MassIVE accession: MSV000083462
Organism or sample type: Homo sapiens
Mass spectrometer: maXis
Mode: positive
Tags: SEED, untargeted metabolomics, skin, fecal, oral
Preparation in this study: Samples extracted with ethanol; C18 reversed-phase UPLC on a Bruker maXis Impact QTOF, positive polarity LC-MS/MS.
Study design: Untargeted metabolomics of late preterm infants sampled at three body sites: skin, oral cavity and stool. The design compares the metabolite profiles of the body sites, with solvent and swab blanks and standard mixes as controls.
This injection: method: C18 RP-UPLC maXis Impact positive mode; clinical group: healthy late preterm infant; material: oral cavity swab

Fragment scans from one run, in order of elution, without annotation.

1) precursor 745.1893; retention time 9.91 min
#m/z | Abund
115.075 | 38
117.091 | 38
157.122 | 35
175.134 | 51
184.075 | 50
233.175 | 27
337.108 | 43
351.233 | 40
371.258 | 27
380.250 | 31
409.273 | 75
409.773 | 25
429.277 | 33
438.295 | 97
447.289 | 43
467.311 | 79
467.824 | 27
468.324 | 34
495.329 | 28
496.331 | 75
525.363 | 73
563.373 | 31
583.398 | 34
612.930 | 27
621.429 | 39
679.468 | 59
737.514 | 57
745.186 | 999

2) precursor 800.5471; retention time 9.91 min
#m/z | Abund
87.045 | 56
99.080 | 39
101.096 | 28
115.076 | 90
117.091 | 154
157.123 | 80
175.134 | 100
200.115 | 28
233.176 | 60
337.108 | 40
371.245 | 34
389.249 | 50
445.275 | 37
447.298 | 122
505.341 | 91
563.379 | 84
621.427 | 72
677.445 | 36
679.464 | 46
735.488 | 27
737.504 | 32
738.507 | 46
744.853 | 70
745.189 | 94
745.514 | 49
745.852 | 31
795.560 | 56
800.545 | 999

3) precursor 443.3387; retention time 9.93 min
#m/z | Abund
259.036 | 61
315.095 | 82
389.171 | 97
441.330 | 51
443.337 | 999

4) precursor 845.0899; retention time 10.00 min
#m/z | Abund
81.033 | 10
99.081 | 21
115.076 | 13
117.092 | 40
157.105 | 11
157.123 | 17
175.134 | 26
186.126 | 24
215.146 | 24
233.176 | 20
337.108 | 16
371.245 | 10
389.252 | 34
447.297 | 42
448.299 | 16
505.339 | 46
506.339 | 15
563.382 | 53
621.425 | 41
622.425 | 16
679.463 | 38
680.473 | 10
737.504 | 35
738.506 | 15
795.549 | 29
843.507 | 11
843.581 | 114
845.091 | 999

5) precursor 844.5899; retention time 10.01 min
#m/z | Abund
99.081 | 12
115.076 | 10
117.092 | 46
157.106 | 29
175.134 | 34
186.126 | 35
215.147 | 16
233.176 | 21
244.165 | 19
273.189 | 16
313.199 | 12
331.206 | 15
337.105 | 16
389.255 | 27
447.294 | 43
505.337 | 38
506.343 | 13
561.367 | 13
563.385 | 32
564.382 | 17
621.421 | 55
622.425 | 12
679.467 | 37
680.471 | 20
737.503 | 24
738.510 | 12
795.546 | 21
844.588 | 999

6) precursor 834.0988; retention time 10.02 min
#m/z | Abund
87.046 | 157
99.082 | 339
108.087 | 165
115.075 | 494
117.092 | 999
157.105 | 230
157.122 | 374
175.134 | 600
186.125 | 351
233.175 | 370
313.198 | 185
331.212 | 279
371.243 | 245
389.253 | 428
390.256 | 184
447.296 | 717
448.302 | 209
503.321 | 263
505.338 | 716
506.339 | 190
561.368 | 252
563.378 | 631
621.423 | 660
679.466 | 543
680.464 | 236
737.509 | 401
738.510 | 204
795.541 | 356

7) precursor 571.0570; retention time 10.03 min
#m/z | Abund
174.073 | 58
175.065 | 35
203.094 | 52
204.091 | 26
209.031 | 45
233.111 | 27
249.061 | 76
261.134 | 27
307.109 | 40
337.106 | 93
365.148 | 36
389.257 | 46
447.295 | 58
481.239 | 29
563.383 | 34
564.387 | 31
569.453 | 27
571.058 | 999

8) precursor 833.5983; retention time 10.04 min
#m/z | Abund
99.082 | 341
115.076 | 402
117.092 | 999
157.104 | 325
157.124 | 451
175.134 | 734
186.126 | 306
233.175 | 441
331.210 | 264
389.253 | 653
445.281 | 236
447.294 | 754
503.321 | 215
505.340 | 617
506.339 | 199
563.377 | 701
564.382 | 201
619.410 | 190
621.421 | 613
622.428 | 202
679.467 | 535
680.473 | 221
737.504 | 449
738.506 | 229
795.552 | 312
829.567 | 208
830.067 | 451
830.569 | 280

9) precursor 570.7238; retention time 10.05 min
#m/z | Abund
115.077 | 17
155.081 | 45
174.071 | 65
175.071 | 20
203.091 | 46
204.094 | 30
207.016 | 20
209.035 | 16
232.118 | 20
233.107 | 21
247.049 | 34
249.043 | 25
249.066 | 42
251.057 | 33
261.116 | 23
307.105 | 33
337.110 | 19
351.233 | 17
365.151 | 28
389.263 | 18
423.193 | 28
438.285 | 18
447.300 | 18
448.303 | 16
481.242 | 29
505.336 | 27
563.379 | 37
570.723 | 999

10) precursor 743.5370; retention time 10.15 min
#m/z | Abund
99.081 | 448
115.077 | 377
117.092 | 756
157.102 | 283
157.123 | 349
175.131 | 342
233.173 | 330
337.106 | 554
351.232 | 290
380.244 | 495
389.256 | 370
409.270 | 999
438.292 | 681
438.792 | 542
447.296 | 730
448.298 | 278
467.314 | 721
467.813 | 396
487.324 | 320
496.329 | 702
505.338 | 349
525.356 | 497
563.375 | 358
583.409 | 455
583.899 | 266
621.422 | 605
679.456 | 549
737.510 | 559

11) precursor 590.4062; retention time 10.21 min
#m/z | Abund
174.072 | 26
175.071 | 15
175.133 | 12
203.093 | 40
204.092 | 17
209.030 | 12
232.114 | 34
247.045 | 11
249.065 | 19
251.059 | 16
307.105 | 14
313.199 | 22
351.229 | 14
365.139 | 21
389.251 | 31
409.265 | 14
423.187 | 11
438.292 | 26
447.290 | 25
448.301 | 11
496.331 | 14
496.823 | 12
505.336 | 33
554.378 | 14
563.379 | 17
590.405 | 999

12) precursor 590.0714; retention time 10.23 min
#m/z | Abund
87.046 | 12
157.103 | 16
174.073 | 61
203.095 | 30
204.094 | 25
207.017 | 15
232.116 | 38
233.114 | 31
233.178 | 16
249.063 | 35
251.058 | 14
261.132 | 17
290.151 | 17
307.108 | 28
313.199 | 14
351.228 | 15
365.139 | 14
371.240 | 14
389.254 | 34
409.268 | 14
423.194 | 15
438.290 | 17
447.293 | 44
505.337 | 27
539.273 | 13
563.378 | 25
590.070 | 999

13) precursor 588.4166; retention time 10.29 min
#m/z | Abund
108.088 | 220
117.093 | 500
154.059 | 296
155.081 | 649
174.074 | 914
203.095 | 697
204.094 | 271
232.114 | 999
233.113 | 423
251.054 | 260
261.133 | 483
371.243 | 308
379.240 | 347
389.249 | 863
409.266 | 356
423.189 | 322
438.297 | 313
447.298 | 796
448.297 | 285
467.814 | 277
505.341 | 514
506.333 | 229
539.265 | 325
558.020 | 561
563.387 | 694
586.057 | 313

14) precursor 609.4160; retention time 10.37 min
#m/z | Abund
174.070 | 29
203.095 | 19
204.090 | 20
232.118 | 28
261.110 | 19
337.106 | 24
365.143 | 20
389.257 | 45
409.264 | 19
423.194 | 22
424.185 | 18
429.280 | 22
438.294 | 25
445.282 | 22
447.297 | 52
481.238 | 19
496.337 | 18
505.341 | 22
506.341 | 28
563.379 | 34
609.417 | 999

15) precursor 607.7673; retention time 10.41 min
#m/z | Abund
115.075 | 852
117.089 | 600
155.080 | 741
174.073 | 736
175.133 | 300
186.124 | 438
203.089 | 772
204.091 | 454
232.112 | 616
233.107 | 316
249.067 | 417
261.136 | 383
313.201 | 714
351.224 | 337
371.243 | 432
380.249 | 423
389.253 | 944
409.266 | 680
438.291 | 457
447.298 | 999
458.309 | 297
467.317 | 539
496.332 | 303
496.834 | 380
503.323 | 509
505.331 | 745
563.381 | 794
564.381 | 401

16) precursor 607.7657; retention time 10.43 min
#m/z | Abund
115.076 | 274
117.092 | 519
155.080 | 681
157.105 | 386
157.123 | 351
174.070 | 599
175.070 | 278
175.135 | 435
186.125 | 500
203.093 | 578
204.093 | 378
232.115 | 715
233.176 | 264
249.063 | 321
290.156 | 290
313.196 | 633
380.245 | 384
389.251 | 760
409.270 | 368
409.768 | 311
438.288 | 676
438.796 | 280
447.298 | 903
448.300 | 429
467.316 | 676
496.834 | 278
505.339 | 999
563.377 | 664

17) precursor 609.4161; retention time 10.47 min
#m/z | Abund
117.092 | 17
155.081 | 26
174.072 | 35
175.071 | 17
203.093 | 32
232.115 | 24
233.112 | 17
249.063 | 12
262.133 | 11
307.104 | 11
313.202 | 16
351.226 | 11
371.246 | 10
380.250 | 16
389.252 | 50
409.271 | 17
409.773 | 10
429.290 | 10
438.291 | 25
438.792 | 15
447.292 | 34
467.308 | 15
481.232 | 10
505.337 | 40
525.351 | 13
539.278 | 10
563.378 | 27
609.418 | 999

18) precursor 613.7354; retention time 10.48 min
#m/z | Abund
155.080 | 82
174.072 | 140
175.071 | 75
203.093 | 136
209.026 | 64
232.112 | 63
233.111 | 50
247.044 | 46
249.063 | 134
251.059 | 67
261.135 | 40
290.155 | 46
305.089 | 79
307.105 | 102
363.128 | 41
365.150 | 142
447.292 | 93
481.237 | 59
505.332 | 93
539.278 | 93
563.376 | 131
599.315 | 41
609.751 | 136
610.086 | 516
610.422 | 999
610.754 | 446
611.035 | 51
611.090 | 117

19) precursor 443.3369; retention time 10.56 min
#m/z | Abund
179.070 | 50
259.034 | 83
315.091 | 53
333.112 | 62
389.173 | 81
441.321 | 78
443.335 | 999

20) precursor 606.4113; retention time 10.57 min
#m/z | Abund
87.044 | 497
117.094 | 920
155.078 | 434
175.135 | 952
203.094 | 408
232.116 | 774
313.198 | 434
365.133 | 633
380.247 | 654
389.250 | 947
400.264 | 612
409.765 | 476
438.290 | 497
447.295 | 999
448.303 | 439
467.320 | 476
467.818 | 706
503.323 | 424
505.335 | 910
525.356 | 450
563.378 | 706
603.436 | 455

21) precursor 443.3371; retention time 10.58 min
#m/z | Abund
179.068 | 55
189.004 | 35
259.038 | 38
315.099 | 83
333.106 | 66
389.174 | 94
443.336 | 999

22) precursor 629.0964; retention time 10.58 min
#m/z | Abund
99.079 | 22
115.073 | 40
117.091 | 51
155.080 | 21
174.068 | 28
186.122 | 24
247.046 | 23
307.104 | 35
313.197 | 23
342.217 | 26
367.140 | 25
371.242 | 28
380.249 | 48
380.750 | 30
387.244 | 21
389.251 | 38
409.269 | 29
438.292 | 50
445.285 | 30
447.293 | 49
467.303 | 39
496.329 | 30
505.332 | 31
563.378 | 33
621.427 | 59
622.429 | 28
627.425 | 30
629.100 | 999

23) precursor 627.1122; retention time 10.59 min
#m/z | Abund
157.118 | 40
261.135 | 33
313.201 | 33
350.220 | 33
380.255 | 43
389.250 | 85
409.771 | 31
438.790 | 42
445.277 | 36
447.291 | 47
467.312 | 41
505.333 | 65
542.015 | 98
563.375 | 63
621.422 | 61
622.419 | 30
623.036 | 120
624.037 | 999
625.038 | 102

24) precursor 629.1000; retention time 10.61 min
#m/z | Abund
87.045 | 20
115.075 | 29
117.092 | 38
175.133 | 23
186.126 | 23
232.119 | 17
307.106 | 22
331.216 | 21
365.144 | 19
371.247 | 21
371.744 | 19
380.250 | 19
389.251 | 41
409.269 | 31
409.771 | 17
438.286 | 34
445.289 | 16
447.294 | 66
448.299 | 21
467.302 | 16
467.810 | 20
505.334 | 54
506.336 | 24
554.376 | 19
563.375 | 41
621.427 | 56
622.429 | 27
629.101 | 999

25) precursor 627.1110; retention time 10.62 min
#m/z | Abund
115.076 | 61
117.092 | 134
155.080 | 67
157.121 | 56
174.073 | 111
175.068 | 56
175.133 | 85
233.176 | 75
351.229 | 55
371.242 | 65
380.251 | 98
389.254 | 100
409.266 | 63
438.292 | 105
447.294 | 141
448.304 | 52
467.314 | 67
467.818 | 56
477.990 | 56
496.333 | 57
496.833 | 75
505.338 | 105
542.013 | 87
563.381 | 91
621.421 | 123
623.037 | 82
624.038 | 999
625.042 | 131

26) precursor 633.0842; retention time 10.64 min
#m/z | Abund
174.071 | 113
175.073 | 33
189.008 | 42
203.091 | 72
207.015 | 45
211.029 | 34
232.114 | 84
233.113 | 40
247.047 | 61
249.064 | 99
250.862 | 41
286.887 | 93
307.105 | 64
309.097 | 36
331.210 | 33
347.140 | 36
365.152 | 50
423.190 | 62
447.296 | 52
481.227 | 61
539.278 | 38
563.375 | 80
621.421 | 110
629.103 | 153
629.434 | 999
629.769 | 872
630.100 | 415
630.443 | 51

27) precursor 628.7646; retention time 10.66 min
#m/z | Abund
117.091 | 41
155.079 | 22
174.071 | 18
175.133 | 30
203.095 | 19
232.115 | 20
249.062 | 17
262.134 | 15
313.200 | 19
331.208 | 22
371.247 | 23
380.247 | 25
389.252 | 42
409.272 | 26
409.767 | 15
438.289 | 43
438.794 | 20
447.296 | 64
467.314 | 42
467.819 | 19
496.336 | 26
505.337 | 38
525.360 | 15
563.378 | 49
564.379 | 16
621.422 | 41
622.425 | 19
628.765 | 999

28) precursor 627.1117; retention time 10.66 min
#m/z | Abund
99.082 | 91
117.092 | 236
174.072 | 170
175.133 | 130
203.094 | 161
232.116 | 94
233.110 | 91
313.200 | 111
351.230 | 98
380.249 | 178
389.254 | 286
409.271 | 245
438.293 | 208
447.293 | 465
448.299 | 106
467.312 | 239
467.814 | 84
496.332 | 97
505.337 | 262
525.350 | 113
525.858 | 87
542.011 | 108
563.379 | 198
621.423 | 276
622.430 | 101
623.035 | 116
624.038 | 999
625.038 | 158

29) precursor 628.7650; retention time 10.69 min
#m/z | Abund
117.092 | 45
155.079 | 18
157.106 | 17
174.073 | 25
175.133 | 23
204.091 | 15
209.034 | 15
232.114 | 21
313.201 | 16
351.231 | 20
380.246 | 20
389.254 | 38
409.269 | 36
409.769 | 15
438.290 | 28
438.795 | 15
447.294 | 55
448.297 | 16
467.310 | 27
467.814 | 15
496.331 | 25
505.340 | 47
525.354 | 17
563.377 | 41
564.379 | 14
621.423 | 50
622.423 | 15
628.764 | 999

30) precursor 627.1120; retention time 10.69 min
#m/z | Abund
99.081 | 135
117.091 | 326
157.104 | 164
175.133 | 132
203.095 | 167
232.116 | 226
233.174 | 110
261.136 | 119
322.208 | 120
331.210 | 157
371.242 | 163
380.248 | 168
389.253 | 367
409.269 | 221
409.772 | 114
429.286 | 112
438.291 | 210
447.293 | 370
467.312 | 247
496.335 | 129
496.835 | 103
505.334 | 298
563.377 | 299
621.423 | 330
622.423 | 112
623.030 | 119
624.037 | 999
625.037 | 139

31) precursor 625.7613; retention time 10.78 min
#m/z | Abund
393.969 | 33
413.977 | 34
447.296 | 37
455.990 | 44
475.995 | 39
477.992 | 54
540.007 | 131
541.011 | 74
558.018 | 44
622.031 | 839
623.034 | 999
624.035 | 176

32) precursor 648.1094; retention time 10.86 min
#m/z | Abund
117.092 | 45
174.073 | 21
175.134 | 27
186.125 | 30
313.199 | 31
331.210 | 21
337.105 | 251
338.109 | 27
342.224 | 24
380.250 | 28
380.752 | 22
389.255 | 58
409.269 | 30
409.770 | 21
438.292 | 55
438.790 | 22
447.296 | 67
448.299 | 23
467.314 | 31
467.809 | 22
496.336 | 26
505.339 | 59
506.341 | 27
554.377 | 26
563.381 | 48
621.423 | 45
622.419 | 24
648.111 | 999

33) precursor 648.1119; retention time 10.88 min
#m/z | Abund
115.077 | 18
117.091 | 50
174.071 | 26
175.134 | 34
186.124 | 30
203.092 | 22
232.113 | 19
313.205 | 26
337.106 | 192
338.107 | 27
371.241 | 37
380.246 | 35
389.253 | 81
390.256 | 22
409.269 | 42
409.772 | 19
438.287 | 53
438.787 | 17
447.293 | 89
467.308 | 49
496.333 | 38
505.335 | 57
506.340 | 23
563.378 | 69
564.386 | 22
621.420 | 70
622.421 | 24
648.112 | 999

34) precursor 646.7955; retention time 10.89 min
#m/z | Abund
117.091 | 625
157.122 | 279
175.134 | 415
186.122 | 343
233.179 | 273
313.198 | 287
331.212 | 301
337.105 | 999
351.229 | 440
380.248 | 526
380.750 | 276
389.250 | 724
409.268 | 559
409.764 | 238
438.289 | 630
438.790 | 335
447.296 | 900
467.310 | 494
467.811 | 362
496.331 | 393
496.834 | 308
505.333 | 839
506.342 | 283
554.373 | 272
563.379 | 611
564.381 | 251
621.424 | 740
622.420 | 290

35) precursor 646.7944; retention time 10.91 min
#m/z | Abund
117.092 | 431
157.106 | 216
175.133 | 335
186.124 | 452
203.094 | 322
313.199 | 324
331.211 | 385
337.105 | 999
351.228 | 311
371.241 | 293
380.247 | 519
380.749 | 187
389.252 | 819
409.268 | 620
409.772 | 285
438.289 | 668
438.793 | 281
447.298 | 793
448.295 | 208
467.311 | 432
467.815 | 234
496.336 | 402
505.335 | 632
525.355 | 354
554.371 | 272
563.376 | 668
621.422 | 617
622.422 | 259

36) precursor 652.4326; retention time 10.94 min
#m/z | Abund
99.082 | 58
117.092 | 65
174.071 | 90
175.131 | 38
203.092 | 79
209.030 | 70
232.115 | 61
247.046 | 50
249.064 | 44
305.087 | 50
307.102 | 44
337.106 | 782
338.109 | 153
365.152 | 70
389.250 | 35
447.295 | 41
481.232 | 70
505.340 | 98
539.273 | 52
563.382 | 57
597.320 | 58
621.424 | 92
648.447 | 90
648.779 | 890
649.116 | 999
649.448 | 545
649.785 | 135
650.123 | 47

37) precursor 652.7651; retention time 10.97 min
#m/z | Abund
99.082 | 43
174.073 | 93
175.134 | 51
203.092 | 81
209.032 | 57
232.117 | 88
233.116 | 65
247.045 | 90
249.061 | 100
261.136 | 89
290.158 | 62
305.091 | 64
307.103 | 99
337.107 | 999
338.109 | 196
339.107 | 45
365.151 | 85
389.254 | 47
423.189 | 67
447.293 | 81
481.231 | 63
505.337 | 94
563.379 | 115
621.421 | 92
648.780 | 120
649.116 | 714
649.450 | 456
649.779 | 205

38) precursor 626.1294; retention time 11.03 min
#m/z | Abund
541.010 | 86
559.024 | 31
622.034 | 107
623.034 | 999
624.036 | 194

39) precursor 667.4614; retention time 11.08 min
#m/z | Abund
115.076 | 28
117.090 | 67
157.123 | 30
174.075 | 30
175.134 | 45
186.124 | 30
233.169 | 25
273.179 | 26
313.201 | 37
331.211 | 27
380.247 | 40
389.257 | 85
408.261 | 30
409.263 | 40
438.292 | 51
447.295 | 72
467.311 | 39
467.812 | 27
495.322 | 27
496.328 | 43
503.327 | 27
505.335 | 53
525.352 | 30
525.860 | 35
561.364 | 36
563.377 | 61
621.425 | 48
667.457 | 999

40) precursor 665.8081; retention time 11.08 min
#m/z | Abund
115.076 | 409
117.092 | 846
157.120 | 329
175.134 | 726
232.114 | 347
313.198 | 787
322.204 | 517
331.209 | 444
351.231 | 435
351.732 | 400
371.242 | 591
380.245 | 597
387.235 | 341
389.247 | 755
409.265 | 823
409.776 | 359
438.291 | 829
438.792 | 341
445.274 | 341
447.292 | 999
467.315 | 435
467.823 | 332
496.334 | 608
505.334 | 814
506.342 | 385
525.851 | 441
563.377 | 946
621.419 | 697

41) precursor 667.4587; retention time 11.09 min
#m/z | Abund
115.076 | 40
117.092 | 29
157.106 | 39
175.134 | 53
186.124 | 29
203.097 | 27
233.171 | 26
273.187 | 28
313.200 | 31
380.246 | 32
389.253 | 52
390.255 | 29
409.271 | 46
409.771 | 41
429.283 | 24
438.289 | 89
445.272 | 29
447.295 | 65
467.310 | 62
496.333 | 31
496.839 | 30
503.318 | 26
505.335 | 115
506.335 | 25
525.354 | 32
563.372 | 64
621.420 | 59
667.458 | 999

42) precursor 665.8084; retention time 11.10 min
#m/z | Abund
99.081 | 313
115.075 | 294
117.092 | 729
157.122 | 439
175.133 | 457
186.124 | 379
215.147 | 334
233.174 | 330
313.198 | 465
351.228 | 354
371.250 | 306
380.247 | 444
387.239 | 326
389.251 | 585
390.259 | 330
408.260 | 416
409.269 | 551
409.770 | 469
429.283 | 330
438.290 | 828
438.801 | 296
447.291 | 581
467.306 | 467
496.334 | 680
505.334 | 995
563.382 | 529
621.423 | 999
663.462 | 313

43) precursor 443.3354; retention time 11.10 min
#m/z | Abund
179.068 | 152
259.034 | 72
315.095 | 152
333.108 | 51
343.167 | 34
389.170 | 145
441.301 | 47
443.336 | 999

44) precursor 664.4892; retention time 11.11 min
#m/z | Abund
99.081 | 339
117.093 | 696
157.122 | 392
175.134 | 415
186.123 | 401
232.116 | 260
313.204 | 395
331.209 | 311
351.228 | 455
371.244 | 265
380.245 | 641
389.249 | 639
409.269 | 522
409.773 | 657
438.289 | 982
445.278 | 430
447.293 | 999
466.807 | 265
467.306 | 582
467.817 | 342
496.330 | 511
503.322 | 259
505.336 | 753
525.350 | 325
525.856 | 383
563.382 | 739
564.387 | 304
621.420 | 768

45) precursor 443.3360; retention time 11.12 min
#m/z | Abund
179.063 | 41
259.033 | 60
287.102 | 31
315.099 | 91
333.105 | 32
345.182 | 29
389.170 | 106
441.318 | 51
443.337 | 999

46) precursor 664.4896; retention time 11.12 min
#m/z | Abund
117.090 | 555
175.133 | 404
186.125 | 385
233.176 | 258
313.201 | 456
331.210 | 299
351.230 | 366
371.243 | 305
380.247 | 518
380.748 | 375
389.251 | 643
409.268 | 699
437.283 | 257
438.291 | 871
438.793 | 263
445.289 | 321
447.297 | 957
467.311 | 672
467.811 | 497
496.332 | 528
505.342 | 725
525.352 | 355
525.859 | 299
554.375 | 372
563.377 | 999
564.379 | 264
621.420 | 775
622.424 | 355

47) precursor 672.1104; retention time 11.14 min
#m/z | Abund
174.072 | 180
175.069 | 52
203.091 | 122
232.112 | 93
233.113 | 88
249.063 | 119
261.133 | 80
286.886 | 70
288.879 | 65
290.157 | 86
305.086 | 62
307.098 | 118
337.107 | 59
365.144 | 64
423.191 | 64
447.298 | 72
505.336 | 94
539.279 | 74
563.372 | 67
597.316 | 55
599.309 | 55
621.422 | 130
657.354 | 65
667.794 | 69
668.128 | 170
668.465 | 999
668.798 | 426
669.134 | 361

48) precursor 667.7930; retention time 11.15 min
#m/z | Abund
99.081 | 17
117.091 | 50
157.106 | 22
175.132 | 35
186.124 | 26
313.199 | 27
331.210 | 27
351.223 | 29
380.246 | 32
389.253 | 53
409.267 | 53
409.772 | 23
438.291 | 59
438.790 | 17
445.281 | 17
447.293 | 78
448.303 | 20
467.308 | 51
467.813 | 27
496.335 | 42
496.834 | 22
505.336 | 72
506.340 | 18
525.352 | 22
563.380 | 55
621.424 | 57
622.428 | 21
667.794 | 999

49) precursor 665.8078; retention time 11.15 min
#m/z | Abund
115.077 | 283
117.092 | 640
157.125 | 315
175.132 | 595
186.125 | 459
215.148 | 272
233.178 | 408
313.199 | 334
351.226 | 308
371.240 | 291
380.248 | 392
389.255 | 821
409.267 | 739
409.768 | 382
438.290 | 803
447.295 | 960
448.298 | 274
467.314 | 622
467.816 | 429
496.330 | 614
496.834 | 325
505.335 | 926
506.340 | 288
525.358 | 410
525.855 | 382
554.376 | 292
563.379 | 746
621.419 | 999

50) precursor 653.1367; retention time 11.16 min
#m/z | Abund
87.045 | 66
99.081 | 58
108.086 | 131
115.076 | 67
117.091 | 93
137.107 | 86
157.122 | 46
175.132 | 95
233.177 | 41
337.105 | 999
338.110 | 174
339.110 | 39
389.254 | 54
447.293 | 72
505.333 | 73
563.382 | 77
621.432 | 33

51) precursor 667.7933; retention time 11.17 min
#m/z | Abund
99.081 | 19
117.091 | 37
175.133 | 34
186.124 | 26
233.175 | 28
313.199 | 35
331.212 | 21
351.226 | 23
371.242 | 22
380.249 | 48
389.253 | 63
409.268 | 64
409.771 | 29
438.289 | 72
438.791 | 24
447.294 | 69
448.301 | 21
467.312 | 41
467.817 | 25
496.332 | 44
496.834 | 26
505.337 | 63
525.353 | 19
563.382 | 75
564.379 | 28
621.418 | 66
622.428 | 21
667.794 | 999
